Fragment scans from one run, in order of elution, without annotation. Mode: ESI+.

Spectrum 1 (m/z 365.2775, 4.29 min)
strong (>30%): 126.0527 240.2320 262.2142 307.2717
medium (5-30%): 81.0704
weak (<5%): 95.0860 240.2542 308.2739 365.2773

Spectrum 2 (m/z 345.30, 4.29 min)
strong (>30%): 240.2320 241.2354
medium (5-30%): 242.2385
weak (<5%): 184.1778 226.2163

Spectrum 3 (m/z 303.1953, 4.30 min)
strong (>30%): 303.1953
medium (5-30%): 149.0597 199.1117
weak (<5%): 107.0857 121.1012 135.0804 149.0959 159.0434 175.1119 187.1118 189.0911 200.1153 201.1277 202.8965 208.8828 219.0899 220.9074 226.8936 241.2352 256.8996

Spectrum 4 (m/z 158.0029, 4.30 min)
strong (>30%): 97.0080 106.9923 125.0026
medium (5-30%): 55.9351 74.9381 78.9976 115.9643 117.9596 128.9508 135.9453
weak (<5%): 102.0917 146.9614

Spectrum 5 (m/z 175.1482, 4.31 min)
strong (>30%): 119.0857 133.1012 175.1481
medium (5-30%): 69.0705 81.0704 93.0702 95.0858 105.0702 107.0859 147.1168 151.9402
weak (<5%): 55.0548 91.0545 106.9927 125.0026 133.9307 134.9549 152.9650

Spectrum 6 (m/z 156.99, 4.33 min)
strong (>30%): 74.9381 106.9923 115.9643 125.0026
medium (5-30%): 78.9976 92.9485 97.0080 133.9747
weak (<5%): 72.9377 113.9638 126.9555

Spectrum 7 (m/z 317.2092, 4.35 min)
strong (>30%): 317.2090
medium (5-30%): 60.0451 65.0455 256.2635
weak (<5%): 77.1093 194.2117 303.7574

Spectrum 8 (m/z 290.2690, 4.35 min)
strong (>30%): 242.2476 290.2685
medium (5-30%): 56.0500 57.0705 58.0656 63.8850 63.8886 74.0606 88.0760 118.0863 122.0811
weak (<5%): 71.0862 147.0804 243.2509

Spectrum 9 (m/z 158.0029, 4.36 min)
strong (>30%): 97.0079 106.9922 125.0025
medium (5-30%): 55.9351 74.9381 78.9975 115.9642 117.9596 128.9507 135.9452
weak (<5%): 90.9480 102.0916 133.9745 146.9612

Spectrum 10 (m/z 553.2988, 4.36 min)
strong (>30%): 553.2984
medium (5-30%): 185.0424 331.0991 483.2166
weak (<5%): 60.0674 93.1088 105.1201 224.1342 266.2330

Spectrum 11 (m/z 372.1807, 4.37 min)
strong (>30%): 294.1486 312.1589
medium (5-30%): 162.0550 174.0541 188.0701 252.1021 254.1172 294.9548 295.1528
weak (<5%): 121.1014

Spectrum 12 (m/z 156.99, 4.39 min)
strong (>30%): 74.9381 106.9922 115.9642 125.0026
medium (5-30%): 78.9975 92.9484 97.0079 133.9746
weak (<5%): 72.9377 126.9556

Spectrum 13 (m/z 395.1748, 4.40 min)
strong (>30%): 98.0967 311.1168
medium (5-30%): 182.1538

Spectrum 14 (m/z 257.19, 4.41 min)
strong (>30%): 121.1013 173.1323 199.1481 257.1899
medium (5-30%): 93.0702 95.0859 107.0860 109.1014 119.0857 122.1047 133.1012 135.0806 143.0854 145.1010 157.1011 159.1171 171.1168 197.9740 213.1639 215.1796 234.9514 239.1792

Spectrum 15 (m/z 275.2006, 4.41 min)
strong (>30%): 69.0705 79.0547 81.0703 91.0549 93.0702 95.0859 105.0701 107.0857 109.1014 111.0807 119.0857 121.1012 131.0857 133.1011 135.0805 145.1011 147.1169 157.1010 159.1170 173.1324 235.1696 275.2004

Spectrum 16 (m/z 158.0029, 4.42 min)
strong (>30%): 97.0080 106.9922 125.0026
medium (5-30%): 55.9351 74.9381 78.9975 115.9643 117.9596 128.9508 135.9453
weak (<5%): 102.0916 146.9614

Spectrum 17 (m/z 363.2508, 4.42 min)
strong (>30%): 363.2501
medium (5-30%): 266.1173 267.1205 308.1641 309.1675
weak (<5%): 68.9356 134.1044 176.0708 188.0702 191.0589 202.8418 216.1026 217.1041 229.0958 265.9879 326.1766 345.1446 345.2413 357.0160

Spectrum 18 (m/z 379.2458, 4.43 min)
strong (>30%): 379.2460
medium (5-30%): 83.0609 161.0093 357.3152

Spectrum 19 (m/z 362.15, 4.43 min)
strong (>30%): 266.1170 308.1641 362.1514
medium (5-30%): 64.0752 188.0703 216.1023 228.1017 309.1683 344.1411
weak (<5%): 121.1011 176.0705 202.0860 267.1205 326.1750

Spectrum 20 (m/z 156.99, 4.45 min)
strong (>30%): 74.9381 106.9922 115.9642 125.0026
medium (5-30%): 78.9975 92.9485 97.0079 133.9746
weak (<5%): 53.9398 72.9377 110.0716 113.9640 126.9555

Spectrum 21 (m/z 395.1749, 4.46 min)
strong (>30%): 98.0967 311.1167
medium (5-30%): 182.1539

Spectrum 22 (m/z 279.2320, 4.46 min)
strong (>30%): 61.0113 71.0498 81.0703 93.0703 95.0858 107.0859 109.1015 119.0858 121.1014 133.1011 135.1167 149.0231 173.1323 175.1480
medium (5-30%): 67.0549 69.0704 105.0703 113.0965 147.1167 153.1275 203.1796 219.1379

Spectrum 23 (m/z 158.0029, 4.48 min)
strong (>30%): 97.0079 106.9922 125.0026
medium (5-30%): 55.9351 74.9381 78.9975 115.9642 117.9596 128.9507 135.9453
weak (<5%): 102.0916 133.9745 146.9612

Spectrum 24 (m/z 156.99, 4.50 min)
strong (>30%): 74.9381 106.9922 115.9642 125.0026
medium (5-30%): 78.9975 92.9484 97.0079 133.9746
weak (<5%): 72.9377 126.9554

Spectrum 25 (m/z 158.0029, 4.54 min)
strong (>30%): 97.0079 106.9922 125.0025
medium (5-30%): 55.9351 74.9381 78.9975 115.9642 117.9596 128.9507 135.9452
weak (<5%): 57.0705 102.0916 133.9745 146.9613

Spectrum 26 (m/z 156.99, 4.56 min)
strong (>30%): 74.9381 106.9922 115.9642 125.0026
medium (5-30%): 78.9975 92.9484 97.0079 133.9747
weak (<5%): 126.9555

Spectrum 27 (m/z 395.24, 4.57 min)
strong (>30%): 98.0967 311.1169
medium (5-30%): 182.1540
weak (<5%): 278.1888

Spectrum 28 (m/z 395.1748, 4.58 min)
strong (>30%): 98.0967 311.1168
medium (5-30%): 182.1538
weak (<5%): 312.1195

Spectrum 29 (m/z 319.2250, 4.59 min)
strong (>30%): 319.2237
medium (5-30%): 81.0702 107.0857 131.0854 135.0800
weak (<5%): 61.0111 74.9492 111.1108 151.9932

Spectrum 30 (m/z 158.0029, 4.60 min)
strong (>30%): 97.0079 106.9922 125.0026
medium (5-30%): 55.9351 74.9381 78.9975 115.9642 117.9596 128.9508 135.9453
weak (<5%): 76.9334 102.0916 133.9745 146.9613

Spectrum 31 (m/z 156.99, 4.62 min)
strong (>30%): 106.9922 115.9642 125.0026
medium (5-30%): 74.9380 78.9975 92.9484 97.0079 133.9746
weak (<5%): 126.9555

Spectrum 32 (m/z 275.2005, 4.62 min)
strong (>30%): 67.0547 81.0704 91.0545 95.0859 105.0701 119.0857 133.1012 145.1012 147.1167 159.1168 275.1999
medium (5-30%): 55.0549 69.0704 79.0546 83.0859 93.0703 107.0856 109.1014 121.1014 131.0857 161.1322 173.1327

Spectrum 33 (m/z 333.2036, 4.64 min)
strong (>30%): 333.2029
medium (5-30%): 81.0702 95.0858 101.0311 119.0855 147.1167 286.8566 307.9601 313.8934
weak (<5%): 88.0840

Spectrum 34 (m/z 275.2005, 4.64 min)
strong (>30%): 67.0548 81.0703 91.0545 93.0702 95.0858 105.0701 107.0857 119.0856 133.1012 147.1167 275.2002
medium (5-30%): 55.0549 69.0705 79.0546 83.0860 109.1013 121.1012 131.0854 145.1011 159.1167 161.1320 173.1325

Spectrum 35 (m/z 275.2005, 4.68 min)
strong (>30%): 81.0704 91.0545 93.0703 95.0860 105.0702 119.0857 133.1012 145.1011 147.1167 159.1167 275.2002
medium (5-30%): 55.0549 67.0548 69.0704 79.0549 107.0858 109.1016 121.1011 131.0854 149.0962 161.1315 173.1325

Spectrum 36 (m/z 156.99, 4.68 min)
strong (>30%): 74.9381 106.9922 115.9642 125.0025
medium (5-30%): 78.9975 92.9485 97.0079 133.9746
weak (<5%): 126.9553

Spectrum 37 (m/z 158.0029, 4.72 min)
strong (>30%): 97.0079 106.9922 125.0025
medium (5-30%): 55.9351 74.9380 78.9975 115.9642 117.9596 128.9508 135.9453
weak (<5%): 76.9335 102.0916 133.9746 146.9611

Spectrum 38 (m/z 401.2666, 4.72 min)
strong (>30%): 401.2660
weak (<5%): 115.9725 129.0539 301.1765

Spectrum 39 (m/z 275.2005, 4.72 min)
strong (>30%): 81.0703 91.0546 93.0702 95.0859 105.0702 107.0859 119.0857 133.1012 147.1168 275.2000
medium (5-30%): 55.0548 67.0548 69.0704 79.0546 109.1012 121.1012 131.0856 135.1169 145.1009 149.0958 159.1169 161.1318

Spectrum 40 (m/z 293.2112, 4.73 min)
strong (>30%): 67.0549 81.0704 93.0703 95.0860 105.0699 107.0858 109.0652 119.0855 133.1009
medium (5-30%): 55.0549 69.0703 79.0548 83.0861 91.0546 95.0495 109.1011 121.1012 131.0858 145.1010 147.1165 149.0964 275.2004

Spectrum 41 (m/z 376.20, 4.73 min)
strong (>30%): 211.0786 358.1959 359.1991 376.2018
medium (5-30%): 57.0706 155.0160 212.0819 319.1360 320.1393 343.1725 344.1757
weak (<5%): 127.0213 302.1331 360.1954

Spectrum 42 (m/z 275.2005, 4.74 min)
strong (>30%): 81.0704 91.0548 105.0702 107.0859 119.0857 133.1012 147.1169 275.2005
medium (5-30%): 55.0548 67.0549 69.0704 79.0549 93.0702 95.0860 109.1015 121.1012 131.0862 145.1013 149.0961 159.1169 161.1321 257.1897

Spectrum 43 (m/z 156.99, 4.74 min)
strong (>30%): 106.9923 115.9643 125.0027
medium (5-30%): 74.9381 78.9976 92.9485 97.0080 133.9747

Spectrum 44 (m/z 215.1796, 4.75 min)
strong (>30%): 159.1168 215.1794
medium (5-30%): 81.0704 93.0703 95.0859 105.0701 107.0860 109.1017 119.0858 121.1013 131.0858 133.1012 141.0004 145.1012 147.1169 160.1201 173.1326 187.1481
weak (<5%): 95.0495 135.1169

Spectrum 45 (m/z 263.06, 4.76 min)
strong (>30%): 248.0315
medium (5-30%): 174.0311 190.0259 192.0416 220.0366 230.0210 233.0080 249.0349
weak (<5%): 149.1325 205.0132

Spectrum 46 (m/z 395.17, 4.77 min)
strong (>30%): 98.0968 311.1171
medium (5-30%): 182.1539
weak (<5%): 312.1206

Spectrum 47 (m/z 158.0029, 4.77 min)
strong (>30%): 97.0079 106.9922 125.0026
medium (5-30%): 55.9351 74.9381 78.9975 115.9642 117.9596 128.9508 135.9453
weak (<5%): 76.9335 102.0915 133.9746 146.9611

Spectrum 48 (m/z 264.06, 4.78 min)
strong (>30%): 248.0313
medium (5-30%): 174.0310 190.0258 192.0416 205.0128 220.0363 230.0208 233.0078 249.0347 264.0580
weak (<5%): 231.0242 234.0112

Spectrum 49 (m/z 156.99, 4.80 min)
strong (>30%): 74.9381 106.9922 115.9642 125.0026
medium (5-30%): 78.9975 92.9485 97.0079 133.9746

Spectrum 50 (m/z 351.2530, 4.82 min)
strong (>30%): 81.0704 93.0702 121.1013 137.0597 147.1167
medium (5-30%): 67.0547 79.0548 95.0856 105.0703 107.0855 109.1014 111.0442 119.0858 133.1011 135.1168 145.1013 149.1324 159.1169 161.0962 161.1326 171.1175 259.2050

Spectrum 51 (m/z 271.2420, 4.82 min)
strong (>30%): 81.0704 95.0860 107.0857 109.1014 119.0858 121.1014 123.1169 145.1012 147.1167 159.1167 161.1323 173.1324 175.1479 187.1479 201.1636 215.1795 271.2419
medium (5-30%): 69.0703 133.1010 135.1166 149.1322 189.1639

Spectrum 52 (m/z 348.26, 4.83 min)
strong (>30%): 294.1486 330.1251
medium (5-30%): 64.0339 121.1015 174.0549 202.0868 216.1016 252.1015 295.1518 348.2588
weak (<5%): 214.0869

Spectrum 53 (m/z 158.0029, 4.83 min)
strong (>30%): 97.0080 106.9922 125.0026
medium (5-30%): 55.9351 74.9381 78.9975 115.9643 117.9597 128.9508 135.9454
weak (<5%): 76.9335 92.9485 102.0916 133.9746 146.9612

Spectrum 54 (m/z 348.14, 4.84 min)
strong (>30%): 252.1017 294.1486 330.1254
medium (5-30%): 174.0549 216.1013 295.1524 348.1357
weak (<5%): 64.0868 64.0906 121.1013 162.0548 202.0863 214.0864

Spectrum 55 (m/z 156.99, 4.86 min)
strong (>30%): 74.9381 106.9922 115.9642 125.0026
medium (5-30%): 78.9975 92.9484 97.0079 133.9746

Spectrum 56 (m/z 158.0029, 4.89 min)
strong (>30%): 97.0078 106.9921 125.0025
medium (5-30%): 55.9350 74.9380 78.9974 115.9641 117.9596 128.9506
weak (<5%): 76.9334 102.0916 133.9744 135.9452 146.9612

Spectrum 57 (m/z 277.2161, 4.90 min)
strong (>30%): 67.0548 79.0547 81.0703 93.0702 95.0859 107.0857 109.1012 121.1013 135.1167 149.1323 247.0963 277.2154
medium (5-30%): 55.0547 69.0704 83.0859 91.0544 105.0703 119.0858 133.1016 147.1168 161.1323 235.1682

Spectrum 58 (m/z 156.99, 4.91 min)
strong (>30%): 74.9381 106.9922 115.9643 125.0026
medium (5-30%): 78.9975 92.9485 97.0079 133.9747

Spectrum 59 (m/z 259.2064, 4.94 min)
strong (>30%): 81.0704 91.0546 95.0859 105.0701 119.0856 133.1012 147.1168 159.1166 161.1320 241.1949 259.2052
medium (5-30%): 67.0550 69.0703 93.0701 107.0858 121.1011 131.0854 145.1008 171.1168 173.1324 201.1634 207.8758

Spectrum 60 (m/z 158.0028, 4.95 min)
strong (>30%): 97.0079 106.9922 115.9642 125.0025
medium (5-30%): 55.9351 74.9380 78.9975 117.9596 128.9508 133.9745 135.9453
weak (<5%): 76.9335 92.9484 102.0916 146.9611

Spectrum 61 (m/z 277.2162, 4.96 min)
strong (>30%): 55.0186 55.0549 67.0548 69.0705 79.0548 81.0703 83.0859 93.0703 95.0858 105.0701 107.0857 109.1017 111.0806 121.1013 133.1014 135.1168 277.2155
medium (5-30%): 91.0544 119.0856 147.1164 149.1325 161.1323

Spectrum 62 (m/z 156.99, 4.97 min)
strong (>30%): 74.9383 106.9926 115.9647 125.0030
medium (5-30%): 78.9978 92.9488 97.0083 133.9751

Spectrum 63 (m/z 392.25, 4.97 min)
strong (>30%): 149.0238
medium (5-30%): 57.0709 71.0863 150.0273 392.2496

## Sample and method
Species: Euphorbiaceae
Mass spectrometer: Q-Exactive Plus
Preparation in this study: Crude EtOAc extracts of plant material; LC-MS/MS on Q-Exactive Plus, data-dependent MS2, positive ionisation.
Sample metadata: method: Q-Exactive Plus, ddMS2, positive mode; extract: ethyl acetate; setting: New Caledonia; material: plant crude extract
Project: New Caledonian Euphorbiaceae part2
Repository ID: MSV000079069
